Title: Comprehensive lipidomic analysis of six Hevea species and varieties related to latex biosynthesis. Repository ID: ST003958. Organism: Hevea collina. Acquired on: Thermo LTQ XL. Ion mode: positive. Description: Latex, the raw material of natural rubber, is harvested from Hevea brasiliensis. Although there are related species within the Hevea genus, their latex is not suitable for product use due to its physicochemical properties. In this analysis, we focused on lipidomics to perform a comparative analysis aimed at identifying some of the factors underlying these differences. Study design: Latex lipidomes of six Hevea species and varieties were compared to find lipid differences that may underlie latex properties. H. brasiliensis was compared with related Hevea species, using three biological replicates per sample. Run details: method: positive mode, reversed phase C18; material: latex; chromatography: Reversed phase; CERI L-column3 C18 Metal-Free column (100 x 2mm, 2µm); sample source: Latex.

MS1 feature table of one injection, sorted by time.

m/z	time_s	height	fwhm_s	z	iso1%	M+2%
281.1	1791	5.8e3	24	-	-	-
1597.4	1803	5.6e3	24	-	-	-
925.3	1811	3.6e3	41	-	-	-
699.6	1815	6.4e3	28	-	-	-
1095.3	1815	5.8e3	93	-	-	-
596.2	1819	5.6e3	53	-	-	-
281.1	1819	4.5e3	24	-	-	-
498.2	1827	5.2e3	75	-	-	-
790.3	1827	4.5e3	37	-	-	-
1031.5	1831	4.4e3	28	-	-	-
867.3	1831	4.3e3	28	-	-	-
783.4	1839	3.6e3	31	-	-	-
1012.5	1839	3.3e3	27	-	-	-
790.4	1843	7.1e3	40	-	-	-
219.2	1843	4.8e3	43	-	-	-
532.4	1847	5.0e3	42	-	-	-
231.1	1847	2.4e3	31	-	-	-
404.8	1853	6.4e3	19	-	-	-
527.9	1853	4.6e3	17	-	-	-
813.2	1856	6.9e3	46	-	-	-
519.2	1856	6.2e3	21	-	-	-
705.6	1856	6.2e3	36	-	-	-
219.2	1856	4.3e3	17	-	-	-
906.2	1856	3.0e3	19	-	-	-
464.8	1862	6.6e3	36	-	-	-
466.8	1862	6.6e3	36	-	-	-
378.9	1862	3.9e3	33	-	-	-
639.2	1864	6.9e3	46	-	-	-
481.9	1864	6.6e3	26	-	-	-
905.2	1864	6.5e3	32	-	-	-
1146.6	1864	6.5e3	12	-	-	-
223.1	1864	5.9e3	31	-	-	-
359.8	1864	5.1e3	15	-	-	-
517.8	1865	2.7e3	15	-	-	-
790.4	1869	4.5e3	26	-	-	-
281.1	1870	5.0e3	42	-	-	-
401.1	1870	3.8e3	3	-	-	-
1163.6	1871	2.0e3	8	-	-	-
345.1	1872	3.1e3	14	-	-	-
341.1	1873	6.2e3	7	-	-	-
221.1	1873	3.2e3	6	-	-	-
413.3	1873	2.4e3	6	-	-	-
341.1	1874	6.5e3	8	-	-	-
242.9	1874	3.3e3	5	-	-	-
219.2	1875	4.5e3	13	-	-	-
401.1	1875	3.9e3	29	-	-	-
209.1	1875	2.6e3	6	-	-	-
430.1	1875	2.1e3	5	-	-	-
404.8	1878	5.3e3	4	-	-	-
359.0	1879	5.9e3	34	-	-	-
429.1	1879	4.5e3	4	-	-	-
783.4	1880	2.4e3	8	-	-	-
663.5	1880	7.2e3	6	-	-	-
883.3	1880	4.4e3	6	-	-	-
331.2	1881	2.0e3	7	-	-	-
905.2	1882	2.7e3	5	-	-	-
299.1	1883	7.0e3	73	-	-	-
359.0	1883	6.1e3	4	-	-	-
240.1	1883	2.1e3	3	-	-	-
281.1	1884	3.4e3	18	-	-	-
503.1	1885	3.5e3	39	-	-	-
209.1	1886	3.2e3	29	-	-	-
584.8	1886	2.8e3	11	-	-	-
219.2	1893	3.0e3	14	-	-	-
225.1	1895	4.3e3	6	-	-	-
429.1	1896	5.9e3	16	-	-	-
363.8	1898	6.2e3	7	-	-	-
422.8	1898	2.6e3	8	-	-	-
1106.6	1900	3.2e3	8	-	-	-
429.1	1901	5.1e3	22	-	-	-
494.8	1902	4.8e3	8	-	-	-
415.1	1907	3.3e3	17	-	-	-
205.5	1907	1.4e3	9	-	-	-
223.1	1908	2.4e3	4	-	-	-
219.2	1910	3.2e3	47	-	-	-
341.1	1911	5.0e3	4	-	-	-
223.0	1913	3.5e3	4	-	-	-
1106.7	1913	3.3e3	8	-	-	-
341.1	1915	5.5e3	7	-	-	-
1129.9	1916	5.6e3	12	-	-	-
481.9	1916	4.0e3	6	-	-	-
503.1	1918	3.7e3	40	-	-	-
231.1	1920	1.8e3	9	-	-	-
299.1	1920	5.1e3	21	-	-	-
221.1	1920	4.1e3	34	-	-	-
401.1	1920	3.9e3	20	-	-	-
790.4	1922	2.0e3	6	-	-	-
1106.6	1923	3.8e3	20	-	-	-
341.1	1925	5.1e3	8	-	-	-
359.0	1925	5.7e3	6	-	-	-
1146.6	1925	2.7e3	28	-	-	-
341.1	1927	3.8e3	6	-	-	-
519.2	1928	3.9e3	14	-	-	-
1129.9	1931	5.8e3	36	-	-	-
341.1	1931	4.2e3	5	-	-	-
221.1	1932	2.9e3	4	-	-	-
299.1	1934	4.7e3	10	-	-	-
281.1	1934	2.9e3	13	-	-	-
221.0	1935	2.1e3	6	-	-	-
429.1	1936	6.1e3	25	-	-	-
341.1	1939	4.4e3	6	-	-	-
281.1	1942	3.7e3	45	-	-	-
401.1	1943	2.8e3	13	-	-	-
341.1	1945	5.1e3	8	-	-	-
341.1	1950	5.1e3	10	-	-	-
223.1	1951	2.5e3	24	-	-	-
221.1	1955	4.0e3	9	-	-	-
1146.6	1956	2.4e3	3	-	-	-
288.9	1957	2.5e3	16	-	-	-
255.9	1957	2.2e3	8	-	-	-
281.1	1957	3.9e3	15	-	-	-
1106.7	1957	3.4e3	91	-	-	-
503.1	1962	3.1e3	22	-	-	-
1146.6	1962	2.5e3	5	-	-	-
209.1	1962	1.8e3	7	-	-	-
221.0	1964	2.7e3	10	-	-	-
350.9	1966	2.4e3	5	-	-	-
359.0	1967	4.7e3	31	-	-	-
341.1	1967	4.3e3	8	-	-	-
299.1	1968	4.9e3	46	-	-	-
282.9	1971	3.2e3	10	-	-	-
341.1	1971	4.3e3	4	-	-	-
350.9	1971	2.5e3	8	-	-	-
221.1	1974	3.6e3	6	-	-	-
1303.3	1974	2.3e3	6	-	-	-
341.1	1975	4.3e3	4	-	-	-
359.0	1978	3.7e3	10	-	-	-
219.2	1978	2.3e3	13	-	-	-
282.9	1979	4.0e3	7	-	-	-
341.1	1981	4.4e3	8	-	-	-
355.1	1982	7.1e3	5	-	-	-
281.1	1982	2.7e3	17	-	-	-
359.0	1983	4.0e3	3	-	-	-
221.1	1983	4.0e3	13	-	-	-
503.1	1983	3.2e3	8	-	-	-
223.1	1985	2.2e3	12	-	-	-
415.1	1985	2.5e3	6	-	-	-
341.1	1987	3.8e3	11	-	-	-
255.9	1990	3.4e3	22	-	-	-
219.2	1994	2.6e3	14	-	-	-
341.1	1995	3.8e3	10	-	-	-
503.1	1996	3.2e3	10	-	-	-
255.9	1996	3.1e3	11	-	-	-
221.1	1997	3.9e3	16	-	-	-
341.1	2002	3.9e3	8	-	-	-
401.1	2003	2.8e3	8	-	-	-
359.0	2005	4.7e3	33	-	-	-
1146.6	2005	2.7e3	6	-	-	-
1129.9	2008	5.7e3	80	-	-	-
341.1	2009	3.7e3	4	-	-	-
255.9	2009	3.4e3	24	-	-	-
282.9	2010	3.8e3	23	-	-	-
222.1	2010	1.8e3	3	-	-	-
223.1	2011	2.4e3	11	-	-	-
350.9	2012	2.3e3	7	-	-	-
299.1	2014	4.5e3	22	-	-	-
221.1	2015	3.7e3	15	-	-	-
281.1	2015	2.5e3	11	-	-	-
225.1	2015	2.1e3	10	-	-	-
429.1	2018	4.3e3	34	-	-	-
221.1	2018	3.9e3	19	-	-	-
341.1	2020	4.5e3	6	-	-	-
359.0	2021	4.5e3	6	-	-	-
1146.6	2021	2.7e3	12	-	-	-
503.1	2023	4.2e3	36	-	-	-
415.1	2023	1.8e3	13	-	-	-
341.1	2027	4.3e3	17	-	-	-
281.1	2028	4.1e3	29	-	-	-
223.1	2028	2.6e3	13	-	-	-
1146.6	2030	2.7e3	6	-	-	-
282.9	2031	2.7e3	8	-	-	-
281.0	2032	3.8e3	24	-	-	-
219.2	2032	2.0e3	6	-	-	-
255.9	2033	2.1e3	3	-	-	-
1181.1	2037	2.0e3	8	-	-	-
281.1	2042	2.8e3	8	-	-	-
341.1	2043	4.5e3	8	-	-	-
299.1	2044	5.2e3	13	-	-	-
341.1	2047	3.4e3	8	-	-	-
223.1	2047	2.6e3	16	-	-	-
429.1	2048	4.6e3	11	-	-	-
203.1	2048	2.5e3	7	-	-	-
1146.6	2049	2.8e3	29	-	-	-
255.9	2051	2.7e3	10	-	-	-
219.2	2054	2.4e3	8	-	-	-
299.1	2056	4.4e3	10	-	-	-
341.1	2056	3.3e3	5	-	-	-
281.1	2059	2.4e3	3	-	-	-
217.3	2062	1.4e3	5	-	-	-
1106.7	2065	3.3e3	76	-	-	-
401.1	2066	2.0e3	5	-	-	-
223.1	2066	3.1e3	8	-	-	-
341.1	2068	4.4e3	10	-	-	-
221.1	2070	4.7e3	24	-	-	-
219.2	2073	2.2e3	6	-	-	-
1146.6	2077	2.4e3	5	-	-	-
429.1	2078	5.0e3	23	-	-	-
341.1	2081	3.8e3	14	-	-	-
416.0	2082	2.3e3	10	-	-	-
1305.7	2082	2.0e3	5	-	-	-
341.1	2083	3.3e3	4	-	-	-
1146.6	2084	2.5e3	11	-	-	-
221.1	2085	3.9e3	14	-	-	-
356.1	2085	3.2e3	8	-	-	-
219.2	2087	2.4e3	9	-	-	-
256.0	2088	2.2e3	6	-	-	-
341.1	2093	5.2e3	6	-	-	-
225.0	2096	1.9e3	13	-	-	-
